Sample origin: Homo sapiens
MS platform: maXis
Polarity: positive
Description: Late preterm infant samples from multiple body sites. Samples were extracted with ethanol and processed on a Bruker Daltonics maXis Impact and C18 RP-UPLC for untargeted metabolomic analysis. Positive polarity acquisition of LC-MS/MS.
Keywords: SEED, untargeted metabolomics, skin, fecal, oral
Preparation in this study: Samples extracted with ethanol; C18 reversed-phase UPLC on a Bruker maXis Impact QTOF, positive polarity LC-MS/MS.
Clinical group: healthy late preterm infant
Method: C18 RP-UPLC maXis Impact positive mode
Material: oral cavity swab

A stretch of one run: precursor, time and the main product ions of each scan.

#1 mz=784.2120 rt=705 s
m/e	norm. int.
784.2102	100
737.5040	10
679.4611	8
621.4185	8
563.3795	8
554.8748	8
554.3729	10
525.8533	8
525.3542	14
505.3340	9
496.8324	8
496.3310	13
467.8099	9
467.3103	16
447.2933	10
438.7930	8
438.2892	16
409.2682	13
389.2515	9
380.2475	9
186.1249	10
117.0911	10

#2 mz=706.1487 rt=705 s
m/e	norm. int.
706.1495	67
687.1405	5
686.8024	5
679.4526	5
621.4205	5
563.3687	4
505.3381	5
467.3097	6
447.2934	6
445.2752	4
438.2898	6
437.2862	3
409.7694	3
409.2644	7
389.2536	4
387.2342	3
380.2464	4
366.1384	15
365.1364	100
351.2260	4
117.0910	5
115.0755	6

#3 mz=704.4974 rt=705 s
m/e	norm. int.
679.4608	8
621.4161	6
563.3750	6
525.3525	5
505.3380	6
496.3283	7
467.3089	9
466.3019	5
447.2923	9
445.2796	5
438.2911	6
409.2684	6
389.2522	7
387.2366	5
380.2476	6
366.1379	11
365.1371	100
351.2261	5
233.1748	5
175.1320	5
117.0917	6
115.0748	5

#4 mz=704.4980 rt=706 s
m/e	norm. int.
680.4674	7
679.4590	15
621.4171	7
563.3749	10
525.3502	7
505.3335	9
496.3288	11
467.8126	6
467.3107	9
447.2922	13
445.2832	5
438.2890	11
409.7672	7
409.2683	11
389.2481	9
380.2469	8
366.1382	15
365.1362	100
233.1732	6
175.1333	6
117.0917	9
115.0750	8

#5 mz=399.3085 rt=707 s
m/e	norm. int.
399.3079	100
379.3187	3
161.1333	4
147.1175	5
133.9758	8
118.9652	3
115.9642	17
81.0705	4

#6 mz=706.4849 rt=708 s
m/e	norm. int.
706.4869	100
679.4636	7
621.4206	7
563.3763	5
554.8755	4
554.3691	4
525.3519	5
505.3333	6
496.3300	7
467.8112	4
467.3115	8
447.2952	7
438.2908	8
409.2677	8
389.2489	5
380.2469	6
366.1400	15
365.1364	68
351.2273	4
186.1250	3
175.1343	4
117.0918	7

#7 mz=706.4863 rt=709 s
m/e	norm. int.
706.4863	100
679.4584	7
621.4179	5
563.3768	5
554.3697	4
525.3485	4
505.3357	6
496.8348	4
496.3297	6
467.8139	3
467.3108	6
447.2946	6
438.2880	7
409.7702	4
409.2674	7
389.2504	6
380.2474	6
366.1401	8
365.1371	46
351.2279	4
175.1336	3
117.0917	5

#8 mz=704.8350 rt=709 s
m/e	norm. int.
679.4594	19
621.4189	20
563.3787	15
525.3525	12
505.3356	17
496.8330	9
496.3306	17
467.8110	9
467.3130	20
447.2937	24
438.7922	11
438.2899	23
409.7693	10
409.2687	18
389.2507	19
380.2476	11
366.1398	17
365.1373	100
351.2256	9
186.1248	9
175.1328	11
117.0917	14

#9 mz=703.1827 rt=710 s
m/e	norm. int.
679.4601	41
622.4209	18
621.4185	33
563.3779	35
525.3505	27
505.3351	31
496.8329	16
496.3310	31
467.8128	22
467.3092	36
447.2918	40
438.7893	19
438.2877	41
409.7661	18
409.2673	31
389.2514	32
380.2465	27
365.1375	100
351.2287	16
186.1241	17
175.1337	23
117.0917	22

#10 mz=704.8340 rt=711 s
m/e	norm. int.
679.4606	27
621.4178	24
563.3773	22
554.3740	12
525.3533	18
505.3348	26
496.8311	11
496.3300	19
467.8134	16
467.3112	27
447.2969	28
438.7921	12
438.2904	29
409.7689	11
409.2660	25
389.2524	22
380.2465	21
366.1401	15
365.1366	100
186.1257	12
175.1349	16
117.0916	19

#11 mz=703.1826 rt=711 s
m/e	norm. int.
679.4611	51
621.4181	43
563.3771	49
554.3704	19
525.8561	23
525.3555	36
505.3357	49
496.8338	22
496.3308	38
467.8138	26
467.3105	49
447.2931	59
438.7924	33
438.2879	58
409.7693	25
409.2675	63
389.2531	38
380.2459	37
365.1380	100
313.1994	19
175.1345	29
117.0915	39

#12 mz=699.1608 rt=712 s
m/e	norm. int.
696.8036	35
696.4735	45
696.1335	48
679.4648	49
621.4206	86
563.3785	64
525.3521	42
505.3349	73
496.3319	68
467.8133	33
467.3081	76
447.2938	100
438.2903	88
409.2691	67
389.2516	65
380.2465	60
351.2278	33
233.1753	41
186.1256	52
175.1334	61
117.0918	84
99.0815	34

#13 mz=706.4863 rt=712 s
m/e	norm. int.
706.4858	100
679.4594	7
621.4185	6
563.3781	5
554.3737	3
525.3516	4
505.3343	5
496.8321	3
496.3308	5
467.8119	3
467.3095	7
447.2922	6
438.7921	3
438.2901	7
409.7699	3
409.2686	6
389.2513	5
380.2478	4
366.1397	3
365.1369	18
175.1340	3
117.0919	4

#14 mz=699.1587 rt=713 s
m/e	norm. int.
696.8057	50
679.4601	80
621.4201	59
563.3760	66
554.3735	40
525.3531	70
505.3328	81
496.3294	71
467.8096	38
467.3111	100
447.2924	95
438.7924	45
438.2913	90
409.7709	40
409.2674	75
389.2526	95
380.2479	67
233.1771	51
186.1250	40
175.1331	68
157.1222	40
117.0916	95

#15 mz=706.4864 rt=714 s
m/e	norm. int.
706.4855	100
679.4587	6
621.4187	5
563.3758	5
554.3742	2
525.3514	4
505.3344	5
496.8330	2
496.3308	6
467.8107	3
467.3099	6
447.2936	7
438.7916	3
438.2883	6
409.7672	3
409.2687	5
389.2516	5
380.2463	5
365.1361	13
351.2256	3
175.1339	3
117.0912	4

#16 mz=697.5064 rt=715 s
m/e	norm. int.
679.4586	37
621.4201	51
563.3768	60
554.8765	30
554.3725	40
525.3547	43
505.3347	50
496.8356	36
496.3290	55
467.8152	45
467.3119	100
447.2922	86
438.7907	42
438.2898	88
409.2663	76
389.2514	75
380.2461	53
233.1750	35
186.1244	39
175.1332	56
157.1224	36
117.0911	69

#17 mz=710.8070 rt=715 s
m/e	norm. int.
710.8090	5
708.1544	6
707.8227	23
707.4903	59
707.1548	100
706.8207	21
706.4822	4
679.4641	3
621.4211	3
563.3755	2
505.3327	2
481.2326	2
423.1859	2
367.1453	3
366.1397	17
365.1368	48
232.1125	2
203.0958	2

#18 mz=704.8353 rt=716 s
m/e	norm. int.
680.4642	27
679.4623	69
621.4189	60
563.3780	56
554.3757	35
525.3528	47
505.3351	60
496.8329	33
496.3319	57
467.8114	37
467.3109	68
447.2948	75
438.7910	36
438.2899	71
409.2680	70
389.2521	62
380.2481	45
365.1372	100
351.2262	27
186.1252	29
175.1336	38
117.0914	45

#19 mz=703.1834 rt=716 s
m/e	norm. int.
679.4629	77
621.4203	77
563.3774	67
554.3738	40
525.8536	36
525.3522	58
505.3358	78
496.8332	40
496.3320	62
467.8132	42
467.3106	84
447.2934	86
438.7928	44
438.2888	100
409.2686	79
389.2532	69
380.2473	58
365.1376	75
313.1994	33
186.1250	38
175.1337	48
117.0918	61

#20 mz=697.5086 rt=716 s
m/e	norm. int.
679.4633	39
621.4187	39
563.3801	47
525.3499	49
505.3354	52
496.3308	63
467.8105	39
467.3099	95
447.2943	86
438.7934	40
438.2903	100
409.7704	33
409.2694	94
389.2531	51
380.2474	66
371.2431	31
351.2267	34
313.1999	33
233.1758	31
175.1342	51
157.1220	33
117.0926	71

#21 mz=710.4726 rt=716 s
m/e	norm. int.
708.1572	3
707.8243	11
707.4903	41
707.1566	74
706.8216	100
706.4874	16
366.1398	7
365.1372	29

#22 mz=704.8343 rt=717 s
m/e	norm. int.
679.4605	74
621.4191	68
563.3767	65
554.3728	41
525.8531	29
525.3508	48
505.3336	73
496.8324	31
496.3308	72
467.8114	38
467.3107	82
447.2935	75
438.7903	41
438.2879	71
409.7689	34
409.2672	71
389.2514	64
380.2479	50
365.1366	100
313.1998	30
175.1333	40
117.0916	54

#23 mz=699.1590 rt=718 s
m/e	norm. int.
679.4625	63
621.4194	65
563.3767	67
554.3707	34
525.3517	49
505.3366	89
496.8308	30
496.3301	65
467.8113	38
467.3119	81
447.2932	100
438.7905	38
438.2881	95
409.7695	33
409.2694	79
389.2519	72
380.2469	59
351.2264	33
233.1767	41
186.1245	41
175.1340	66
117.0919	90

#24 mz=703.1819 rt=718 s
m/e	norm. int.
679.4599	78
621.4190	68
563.3772	64
554.3718	42
525.3524	57
505.3348	80
496.8329	38
496.3312	75
467.8124	40
467.3093	83
447.2937	95
438.7899	43
438.2894	100
409.7697	38
409.2689	83
389.2513	68
380.2464	58
365.1367	62
351.2273	34
186.1248	33
175.1335	48
117.0915	62

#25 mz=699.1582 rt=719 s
m/e	norm. int.
679.4611	51
621.4198	46
563.3760	68
554.3709	34
525.3509	54
505.3350	76
496.8326	34
496.3315	65
467.8114	33
467.3092	77
447.2930	100
438.7930	34
438.2906	91
409.7696	34
409.2676	77
389.2513	59
380.2469	59
351.2256	33
233.1750	34
186.1250	33
175.1324	55
117.0916	72

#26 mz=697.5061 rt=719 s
m/e	norm. int.
679.4623	49
621.4169	39
563.3752	51
554.3729	39
525.3519	53
505.3363	56
496.8335	34
496.3303	70
467.8095	41
467.3107	91
447.2930	90
438.7923	37
438.2896	100
409.7711	44
409.2693	82
389.2521	70
380.2469	60
351.2260	36
233.1765	35
175.1331	62
157.1052	37
117.0909	56

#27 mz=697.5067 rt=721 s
m/e	norm. int.
679.4625	39
621.4165	47
563.3781	48
554.3699	34
525.3519	51
505.3366	66
496.8332	44
496.3318	73
467.8132	45
467.3108	93
447.2930	100
438.7894	54
438.2888	93
409.7688	35
409.2684	87
389.2519	72
380.2468	64
313.1994	37
233.1746	37
186.1254	45
175.1339	39
117.0920	80

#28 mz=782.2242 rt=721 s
m/e	norm. int.
737.5041	67
679.4604	56
621.4164	48
583.3951	45
554.3743	49
525.3516	77
505.3342	71
496.8335	64
496.3313	60
467.3101	82
447.2934	45
438.7865	41
438.2889	100
409.7697	58
409.2671	83
389.2521	46
380.2448	48
351.2269	43
215.1458	44
186.1258	51
175.1330	53
117.0910	47

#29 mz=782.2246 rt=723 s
m/e	norm. int.
737.5038	51
679.4678	51
621.4139	48
612.4156	34
583.8915	34
583.3940	52
563.3750	40
554.3735	52
525.8508	36
525.3508	73
505.3339	43
496.8362	42
496.3325	80
467.8081	34
467.3111	100
447.2929	52
438.7899	36
438.2859	69
409.2680	97
389.2520	42
380.2423	50
117.0919	52

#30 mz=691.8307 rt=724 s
m/e	norm. int.
680.4615	16
679.4631	46
621.4184	39
563.3756	32
505.3323	50
447.2947	39
389.2495	35
313.1992	15
291.2163	19
233.1756	57
195.1489	23
186.1230	16
175.1339	100
166.1288	47
157.1223	44
157.1026	19
137.1079	32
117.0917	94
115.0761	62
108.0864	95
99.0813	32
87.0444	44
